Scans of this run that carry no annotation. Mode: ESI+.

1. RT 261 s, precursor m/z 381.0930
94.0286  403
99.0775  542
107.0880  361
121.0235  403
149.0548  472
157.1058  417
165.1168  403
233.0693  1000
235.1410  472
237.1207  583
277.1748  375
281.0182  417
313.2665  723
317.1353  625
337.1174  389
365.1220  375
379.1666  528
379.2108  806

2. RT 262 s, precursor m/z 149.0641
105.0317  1000
134.0949  447
135.1046  592

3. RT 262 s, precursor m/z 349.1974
93.0670  181
107.0501  101
111.0793  90
149.0593  181
174.1201  97
194.9729  119
247.0943  206
266.1671  123
298.1159  97
326.1484  119
327.0484  90
329.2095  184
333.1931  112
337.1028  87
347.0633  101
347.1440  137
347.1798  148
349.2007  1000

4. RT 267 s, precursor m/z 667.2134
337.0393  23
337.1059  488
338.1106  82
353.0986  1000
354.1028  237
355.1058  37

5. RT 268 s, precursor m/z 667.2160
123.0804  28
181.1541  22
189.1202  22
333.1700  30
334.9823  21
337.1023  458
337.1918  45
338.1078  102
352.9865  24
353.0986  1000
353.1445  30
353.2367  36
354.1044  231
356.4392  23
393.1955  21
502.1649  23
652.3295  21
665.3939  24

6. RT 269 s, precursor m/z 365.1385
99.0807  24
127.1116  24
128.0748  27
178.1014  31
197.0092  24
229.0740  28
236.1055  27
243.0705  24
291.1049  29
293.1404  26
342.2188  37
347.2164  28
347.3110  31
354.1905  26
363.1722  39
363.2047  34
363.2390  36
365.1370  1000

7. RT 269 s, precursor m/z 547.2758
135.0783  111
219.0322  80
227.1331  116
233.0770  105
261.8033  82
293.1508  105
337.1052  1000
337.2273  93
338.1091  218
369.1178  86
415.2278  98
491.4688  80
530.2918  84
544.3201  95
545.2338  80
545.2766  207
545.3443  168
547.2831  189

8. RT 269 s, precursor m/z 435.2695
135.0795  34
181.0176  38
191.1083  44
245.0771  40
261.1493  39
264.0149  38
271.1439  42
288.0833  44
329.1845  35
335.1812  100
342.1710  46
397.2545  36
415.2383  39
419.2984  36
421.2348  35
433.2133  145
433.2577  210
435.2746  1000

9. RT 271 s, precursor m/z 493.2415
125.0983  72
203.0519  70
207.1383  74
271.1800  103
305.1303  208
317.1717  76
354.9842  83
359.1967  81
360.7024  108
393.2351  83
406.1008  99
459.2188  74
476.2869  72
490.2513  96
491.1944  128
491.2547  110
491.2958  137
493.2434  1000

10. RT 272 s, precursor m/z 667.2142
86.9004  25
246.1193  25
335.0903  22
335.1815  249
335.2201  49
336.1756  24
337.1042  720
338.0849  28
338.1136  77
348.1845  22
353.0496  25
353.0987  1000
354.0988  132
365.1312  22
563.3032  24
609.2491  65
665.3739  32
665.4247  47

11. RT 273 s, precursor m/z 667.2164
160.0908  72
183.0996  80
257.1066  80
335.1405  90
335.1839  243
336.1995  82
337.1036  908
338.1056  290
351.1794  86
353.0974  1000
354.1027  178
549.2385  231
550.2302  86
609.2360  198
610.2514  151
618.8745  72
664.4083  123
665.3990  139

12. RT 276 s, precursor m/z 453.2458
97.0989  31
99.0801  69
102.0547  34
125.0849  49
140.0686  36
143.0765  45
165.0962  35
181.1208  51
227.1275  51
228.1892  41
236.1026  33
289.1400  32
336.1856  41
337.1111  41
415.2923  47
435.2702  32
451.2601  163
453.2490  1000

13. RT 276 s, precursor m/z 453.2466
167.1063  43
189.1137  32
193.0437  31
201.1389  27
209.1239  34
227.1330  32
231.1276  26
293.1732  36
335.1740  33
353.2022  29
355.6810  28
381.2035  33
414.3014  77
433.2144  27
434.3240  28
451.2357  114
451.2685  141
453.2494  1000

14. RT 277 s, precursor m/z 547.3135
125.0575  129
125.0912  99
129.0869  104
233.0766  246
245.1349  142
250.9147  101
291.1557  104
337.1063  1000
349.2066  99
359.2017  114
369.2252  256
387.2395  253
401.2136  142
449.2675  109
529.3088  220
544.3296  116
545.2716  129
545.3011  142

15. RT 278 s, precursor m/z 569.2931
97.0626  149
128.9540  104
131.0642  107
189.1161  107
276.1640  104
351.1768  94
363.2644  140
381.1799  122
426.2411  94
437.2857  104
504.0436  94
548.2971  104
566.3214  128
566.3721  229
567.1746  91
567.2666  241
567.3416  192
569.2919  1000

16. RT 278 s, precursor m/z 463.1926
101.0697  32
144.1136  34
145.1017  54
189.1172  33
223.1325  42
241.1478  42
242.0741  32
263.1651  32
265.0321  37
347.1120  126
347.1834  43
382.8368  35
389.2365  33
431.3181  33
461.2124  101
461.2643  59
461.3376  50
463.1931  1000

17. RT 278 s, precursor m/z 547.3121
167.1040  98
197.1230  103
221.0780  88
227.1270  103
233.0704  193
245.1427  81
251.1216  122
319.1469  93
337.1032  1000
338.1053  184
348.1762  91
357.1810  105
391.2255  95
415.2735  88
529.3032  88
531.3118  95
545.2632  174
545.3133  189

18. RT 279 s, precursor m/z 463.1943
139.0115  50
209.0803  32
227.1288  61
229.1318  37
236.1155  34
241.1357  64
255.1592  32
285.1917  31
346.2292  30
347.0828  30
347.1092  51
389.1932  45
404.1872  42
419.9124  32
443.2656  61
461.1883  45
461.2549  59
463.1930  1000

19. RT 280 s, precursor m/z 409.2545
83.0792  35
105.0329  43
170.0500  36
205.1165  45
205.1647  35
247.0929  35
299.0844  43
319.2211  42
323.1344  42
363.6791  35
376.2057  46
389.2149  54
390.2027  36
407.1894  49
407.2367  111
407.2797  44
407.3058  59
409.2561  1000

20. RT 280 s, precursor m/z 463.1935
95.0854  51
163.1044  47
189.0707  50
245.1379  98
255.1591  95
273.1719  72
290.2272  53
402.0158  53
408.4109  62
424.1400  48
430.2293  47
443.2780  103
445.2567  59
446.2838  56
460.2704  84
461.2539  224
461.3255  75
463.1899  1000

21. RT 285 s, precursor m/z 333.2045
93.0718  40
105.0394  67
109.1014  31
111.0814  48
143.1045  48
145.1034  29
149.0597  957
150.0632  32
237.1533  45
251.2034  43
277.2139  35
279.2291  49
280.2312  42
303.0490  45
309.7882  41
325.7287  35
331.1843  45
333.2020  1000

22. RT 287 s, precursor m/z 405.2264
81.0353  93
109.0987  131
137.0900  77
155.0171  77
155.1130  77
205.1340  99
211.0665  110
229.1375  326
230.1428  104
246.1423  74
257.1108  96
291.1631  79
293.0844  74
337.0947  118
355.1986  79
403.1868  181
403.2135  142
405.2275  1000

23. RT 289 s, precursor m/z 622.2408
97.0639  101
189.1219  107
227.1336  205
275.1707  101
279.1549  169
298.1438  104
310.2178  95
337.1034  1000
338.1095  273
349.2418  104
357.1245  92
455.2021  113
547.6080  101
583.3460  136
589.1153  122
590.5674  95
591.0958  101
601.3633  98

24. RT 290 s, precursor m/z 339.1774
211.0929  30
337.0370  22
337.1041  1000
337.2391  23
339.1766  136

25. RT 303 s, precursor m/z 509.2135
133.1028  60
155.1029  64
196.1074  54
254.1154  60
289.1198  49
315.1480  64
321.2048  62
337.1032  53
399.3004  49
407.0944  65
451.9118  54
477.2769  83
498.2921  74
506.3347  53
507.2567  56
507.3000  76
507.3434  64
509.2133  1000

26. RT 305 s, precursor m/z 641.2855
125.0927  90
155.0277  129
192.2141  95
225.1232  105
227.0548  185
227.1265  336
245.0738  243
263.0831  175
303.1163  80
324.1454  114
325.1441  122
337.1077  343
338.1095  112
453.1690  180
469.7884  109
471.1918  231
578.3754  83
641.2822  1000

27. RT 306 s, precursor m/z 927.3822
130.0734  51
181.1024  36
193.1013  60
247.1452  61
305.1913  131
353.1332  37
365.2084  64
627.2729  48
687.3017  76
747.3187  58
748.3166  59
807.3358  88
867.3644  144
868.3708  87
923.0123  101
924.0171  96
924.4693  36
927.3865  1000

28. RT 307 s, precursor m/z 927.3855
167.0828  58
179.0827  47
305.1940  59
365.2040  50
366.2126  45
507.2332  51
627.2813  60
687.3080  86
747.3140  102
807.3370  91
867.3687  174
868.3539  81
869.3428  51
869.3760  73
923.0145  140
924.0125  62
925.4764  50
927.3847  1000

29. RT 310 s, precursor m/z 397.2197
116.1003  48
153.1299  42
233.1860  44
245.1519  54
312.1161  46
321.1718  48
323.1839  44
325.1696  52
337.1087  81
349.1846  44
356.1439  54
359.2180  69
369.1282  50
377.2150  60
395.1101  73
395.1400  52
395.2419  54
397.2230  1000

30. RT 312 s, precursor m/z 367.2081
81.0711  30
83.0487  35
95.0484  37
119.0798  37
137.0546  30
154.0170  31
210.9026  37
223.0931  46
251.1644  32
322.8284  47
324.9887  35
339.1750  47
347.2531  36
365.0704  30
365.1394  1000
365.1947  79
365.2250  83
367.2097  245

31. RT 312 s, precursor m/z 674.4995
117.0890  421
192.8761  221
195.1085  250
253.1557  336
284.2261  229
303.1974  357
327.1018  221
333.1979  214
337.0687  336
337.1058  536
357.1960  271
361.1945  329
363.1348  264
365.1403  1000
487.2549  257
488.2515  207
505.2829  207
674.4951  529

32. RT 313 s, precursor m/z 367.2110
91.0530  41
136.9250  34
137.0607  40
162.1343  53
207.2112  36
213.0719  76
223.0898  41
243.2901  38
245.1877  38
249.1490  36
291.1889  36
333.1444  36
343.1342  51
349.2711  67
365.1337  1000
365.2028  232
365.2217  242
367.2078  168

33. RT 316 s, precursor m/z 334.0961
105.0331  127
149.0592  1000
150.0622  162
197.0114  34
215.0215  31
334.0960  197

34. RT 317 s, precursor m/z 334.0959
105.0331  124
149.0592  1000
150.0624  132
197.0114  23
215.0223  45
334.0963  213

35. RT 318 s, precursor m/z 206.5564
77.0393  136
105.0119  52
105.0334  1000
106.0207  39
106.0369  149
126.9824  84
143.9952  52
149.0984  54
150.9843  88
151.9929  80
160.9846  71
165.1121  175
178.9971  129
180.0024  52
187.1092  54
195.0478  134
197.0103  267
198.0194  54

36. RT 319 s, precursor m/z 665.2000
150.0625  21
267.1510  21
337.1033  1000
338.1075  158
339.1090  46
349.1901  30
351.0819  51
351.1162  53
351.2131  37
353.0779  138
353.2274  20
354.0929  27
355.2172  36
356.2247  36
373.2247  70

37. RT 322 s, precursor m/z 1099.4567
144.0911  39
157.1096  42
191.0887  37
196.1192  47
207.1197  61
230.0954  39
299.1837  47
337.1029  125
800.3487  46
859.3683  57
897.4276  42
919.3761  37
979.4133  73
1039.4440  148
1040.4460  58
1041.4415  74
1096.5090  49
1099.4528  1000

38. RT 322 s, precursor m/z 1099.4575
178.0817  33
207.1165  57
277.1484  26
291.1526  37
337.1068  25
417.2417  41
459.2169  24
477.2668  28
538.2939  27
739.3429  41
799.3800  28
859.3732  40
919.3639  39
919.4282  52
979.4167  58
1039.4249  148
1040.4333  60
1099.4611  1000

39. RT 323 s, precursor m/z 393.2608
80.9476  37
105.0372  50
107.0833  59
165.1273  40
179.1046  43
216.0215  66
261.1034  50
279.1465  40
309.7232  47
331.2192  37
337.1069  192
355.1490  49
372.6815  37
374.2419  43
391.1689  54
391.1977  56
391.2451  52
393.2586  1000

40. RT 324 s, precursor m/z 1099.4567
167.0965  36
260.1410  35
417.2368  64
477.2635  38
483.2016  41
559.2745  42
680.3070  34
799.3482  60
800.3635  43
801.3682  37
861.3843  34
869.8570  34
919.3979  66
979.4126  87
980.4320  50
1039.4443  69
1040.4585  70
1099.4534  1000

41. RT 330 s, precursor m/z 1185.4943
161.0962  33
183.1031  40
191.0845  36
193.0998  31
233.1283  37
260.1554  36
452.2544  31
645.3021  51
885.3879  72
903.3994  31
945.4164  76
1005.4223  47
1065.3965  31
1065.4497  50
1066.4645  53
1125.4843  135
1126.4968  102
1185.4952  1000

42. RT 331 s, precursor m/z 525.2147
95.0831  80
137.1308  76
173.8070  80
261.1081  134
262.1097  76
305.1006  71
306.2514  68
393.1019  68
393.9393  92
409.1380  151
410.1260  113
453.2331  85
473.3416  68
483.3112  94
516.2891  71
522.3037  66
523.3164  167
525.2076  1000

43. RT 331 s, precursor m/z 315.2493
95.0874  39
105.0326  59
111.0795  26
121.0971  24
139.0738  23
139.1093  26
141.1263  149
149.0169  30
149.0589  1000
150.0619  73
157.0879  27
175.0897  28
261.2233  23
279.2293  138
297.2358  34
298.2469  23
299.2627  26
313.2318  39

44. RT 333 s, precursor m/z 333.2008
95.0500  31
107.0482  49
124.0721  36
133.0773  51
149.0581  1000
150.0597  78
162.1000  51
165.0870  30
175.0961  27
203.1250  31
210.9086  30
220.2091  39
281.2523  37
293.1579  34
312.8165  28
318.0612  33
331.2057  57
333.2055  548

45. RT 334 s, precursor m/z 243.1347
97.0623  33
98.0676  47
107.0866  47
111.0431  57
150.0949  79
179.1735  39
194.1085  41
200.0649  39
200.9882  49
203.0357  51
215.0237  43
225.0912  43
243.1356  1000

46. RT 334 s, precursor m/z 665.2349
209.1505  23
222.0493  20
233.2509  22
337.0579  26
337.1065  392
338.1124  61
351.1210  1000
352.1237  184
353.0910  25
353.1346  45
466.2310  22
663.3389  33
663.4172  45

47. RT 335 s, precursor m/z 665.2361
185.0967  21
337.0419  28
337.1033  1000
338.1067  191
339.1151  28
351.1198  896
352.1235  309
353.1263  35
365.1399  21
646.4321  27

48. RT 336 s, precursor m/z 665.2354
335.2175  30
337.1035  836
338.1084  189
351.1195  1000
352.1230  267
353.1277  36
358.1486  24
663.4368  83

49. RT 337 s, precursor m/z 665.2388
201.1093  42
287.1718  44
311.1483  42
337.1037  880
338.1089  329
339.1164  45
339.2616  44
351.0765  60
351.1211  1000
352.1247  140
353.1244  92
371.2086  45
411.2702  42
477.2840  38
646.3646  42
662.1190  54
662.9024  49
663.4343  296

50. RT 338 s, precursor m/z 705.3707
189.1194  97
211.1185  43
211.2012  42
222.0996  56
337.1006  84
365.1421  125
391.2444  1000
392.2516  249
393.2477  63
394.8873  44
478.9335  38
559.2890  38
670.3978  57
672.3510  43
702.3841  43
702.4607  44
703.4134  67
703.5909  41

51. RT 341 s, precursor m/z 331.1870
81.0716  66
95.0188  69
105.0714  77
123.1173  66
149.0593  989
150.0588  96
151.0619  72
165.0536  72
170.1034  74
177.1245  63
185.1004  77
207.1224  58
254.9903  77
259.2415  63
268.0086  63
277.2631  63
312.1969  116
331.1847  1000

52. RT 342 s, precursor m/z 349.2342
133.1001  66
177.0187  47
177.1310  74
177.1724  84
228.1052  81
235.1600  69
237.1088  69
245.1901  54
254.1016  59
257.1509  49
265.2487  101
272.2698  54
277.2169  47
278.0122  54
330.2156  54
347.1119  66
347.2112  49
349.2373  1000

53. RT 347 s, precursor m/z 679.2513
335.1956  26
337.1042  1000
338.1076  197
339.1069  32
341.2009  24
353.2037  31
365.1365  693
366.1396  145

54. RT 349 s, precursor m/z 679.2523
337.1035  1000
338.1071  221
339.1074  35
365.1351  680
366.1404  118
676.3927  24
676.9152  23

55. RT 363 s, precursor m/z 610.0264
89.0600  89
133.0857  134
144.0770  44
146.0925  34
155.1003  35
165.0913  31
177.1106  70
188.1035  56
232.1255  31
291.2282  43
407.2081  33
451.2258  57
495.2579  34
602.7000  43
603.0333  35
608.0139  29
608.3666  152
610.0256  1000

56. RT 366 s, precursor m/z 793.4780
89.0594  58
133.0846  42
144.0766  14
166.0915  14
177.1116  22
221.1361  17
247.2054  35
265.1630  18
291.2324  43
451.2286  17
495.2523  16
595.3359  12
750.4183  15
782.4823  18
790.9998  286
791.3875  12
791.5043  244
793.4765  1000

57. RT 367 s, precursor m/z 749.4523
87.0448  13
89.0598  38
127.1490  9
133.0853  39
155.0982  14
177.1125  48
199.1288  11
221.1350  24
247.2029  20
265.1684  15
291.2343  18
463.2552  10
495.2548  10
738.4597  27
738.9653  18
746.9741  302
747.4752  278
749.4508  1000

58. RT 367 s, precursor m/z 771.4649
85.1025  15
89.0603  53
121.0632  14
133.0851  42
144.0768  12
177.1124  32
221.1394  28
247.2066  15
291.2307  34
407.2041  17
451.2289  12
728.4134  16
760.4744  21
760.9756  29
761.4807  12
768.9849  287
769.4875  229
771.4627  1000

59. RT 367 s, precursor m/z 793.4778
85.0995  21
89.0597  31
133.0870  49
166.0939  17
177.1132  34
221.1369  17
247.2053  26
248.2113  16
271.1528  15
291.2303  14
727.4312  38
727.9418  17
749.4546  14
750.4116  26
790.9134  15
790.9990  256
791.4995  322
793.4765  1000

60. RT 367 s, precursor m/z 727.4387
85.1013  13
89.0590  38
121.0637  12
131.0707  11
133.0846  43
175.0980  11
177.1112  40
221.1373  17
247.2047  15
265.1631  10
291.2317  26
407.2053  12
451.2292  13
716.4460  26
716.9474  24
724.9585  320
725.4600  229
727.4369  1000

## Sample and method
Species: Homo sapiens
MS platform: maXis
Study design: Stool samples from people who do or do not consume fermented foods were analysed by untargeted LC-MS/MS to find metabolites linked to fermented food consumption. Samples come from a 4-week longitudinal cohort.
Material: feces
Title: Danone fermentation study
Repository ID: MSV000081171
